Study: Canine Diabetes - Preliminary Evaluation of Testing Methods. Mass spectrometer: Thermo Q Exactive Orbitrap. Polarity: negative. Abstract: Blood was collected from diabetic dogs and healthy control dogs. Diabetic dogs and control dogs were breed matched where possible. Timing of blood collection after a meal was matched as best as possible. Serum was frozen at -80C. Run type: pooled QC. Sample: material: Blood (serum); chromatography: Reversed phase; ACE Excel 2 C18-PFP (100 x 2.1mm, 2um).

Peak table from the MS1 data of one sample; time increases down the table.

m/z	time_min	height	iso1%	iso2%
328.1156	10.87	1.5e5	-	-
98.9953	10.87	9.8e4	-	-
229.0620	10.87	9.5e4	-	-
798.3671	10.87	6.9e4	-	-
561.2114	10.87	5.4e4	-	-
564.2925	10.87	5.2e4	27	-
619.2437	10.87	3.8e4	-	-
736.3977	10.88	1.9e5	38	-
268.1128	10.88	9.2e4	-	-
730.3813	10.88	8.8e4	24	-
378.0698	10.88	8.0e4	-	-
314.1016	10.88	4.2e4	-	-
748.3530	10.88	4.1e4	-	-
350.0986	10.88	4.0e4	-	-
380.0662	10.88	3.9e4	-	-
428.0846	10.88	1.6e5	12	-
804.3857	10.88	5.1e4	-	-
983.5057	10.88	5.0e4	-	-
376.0692	10.88	1.6e5	-	-
289.1011	10.88	1.1e5	-	-
356.0126	10.88	9.3e4	-	-
327.1295	10.88	4.7e4	-	-
344.1202	10.88	4.3e4	-	-
563.2117	10.88	3.8e4	-	-
82.9715	10.89	7.9e4	-	-
613.2250	10.89	7.6e4	-	-
267.1194	10.89	4.6e4	-	-
431.2279	10.89	3.7e4	-	-
314.1837	10.89	8.9e4	-	-
489.1034	10.90	3.0e4	-	-
187.1339	10.90	1.7e5	12	-
90.9800	10.91	4.6e4	-	-
176.9603	10.91	5.6e4	-	-
154.8986	10.91	3.2e4	-	-
166.9243	10.92	1.3e5	-	-
258.9156	10.92	5.7e4	-	-
309.1706	10.93	6.6e4	23	-
101.0241	10.93	4.2e4	-	-
83.0358	10.94	3.3e4	-	-
365.2098	10.95	1.5e5	20	29
170.9442	10.95	9.3e4	-	-
232.9145	10.95	6.0e4	-	-
459.1911	10.95	5.6e4	30	-
387.1918	10.95	5.1e4	25	36
465.2078	10.95	4.9e4	24	-
141.0497	10.95	3.6e4	9	-
92.9745	10.95	3.3e4	-	-
98.0244	10.96	5.5e4	-	-
203.1289	10.96	4.1e4	-	-
94.9247	10.96	4.7e4	-	-
93.0075	10.97	1.2e5	-	-
316.9477	10.98	4.7e4	-	-
92.9276	10.99	6.7e4	-	-
88.9877	10.99	6.5e4	-	-
229.1443	10.99	1.8e5	10	-
88.0036	10.99	5.2e4	-	-
238.9316	10.99	3.5e4	-	-
104.9537	11.00	1.7e5	-	-
378.9181	11.00	3.8e4	-	-
136.9097	11.00	3.2e4	-	-
310.9308	11.00	8.6e4	-	-
187.1338	11.06	3.8e4	-	-
365.2097	11.07	1.8e5	17	29
248.9603	11.07	1.5e5	-	-
387.1919	11.07	6.0e4	20	25
459.1914	11.07	5.8e4	26	-
439.2467	11.07	1.4e5	23	32
465.2080	11.07	5.8e4	24	-
375.2383	11.07	3.3e4	-	-
173.1181	11.08	3.9e4	-	-
152.0355	11.08	3.2e4	-	-
172.9413	11.08	3.1e4	-	-
176.9520	11.08	2.8e4	-	-
93.0074	11.08	1.2e5	-	-
403.2699	11.09	5.4e4	21	-
215.1650	11.09	3.3e4	-	-
90.9333	11.09	3.0e4	-	-
180.0797	11.11	7.0e4	-	-
179.0712	11.11	1.5e5	-	-
75.0082	11.14	4.6e4	-	-
307.1299	11.14	6.6e4	18	-
239.0596	11.16	1.4e5	-	-
139.9988	11.18	3.6e4	-	-
356.1325	11.18	7.5e4	17	-
88.9877	11.19	5.4e4	-	-
401.0874	11.20	4.5e4	20	-
211.1338	11.21	4.4e4	15	-
237.0743	11.21	9.6e4	9	-
125.0972	11.21	8.9e4	10	-
90.9809	11.22	4.4e4	-	-
227.1288	11.28	2.1e5	13	-
199.0974	11.29	6.0e4	12	-
171.0663	11.30	2.0e5	8	-
356.1325	11.30	7.9e4	17	-
280.1684	11.30	4.5e4	18	-
237.1131	11.31	3.1e4	-	-
187.1339	11.31	7.9e4	9	-
290.1972	11.32	1.1e5	-	-
88.9877	11.32	6.4e4	-	-
107.0361	11.32	6.3e4	-	-
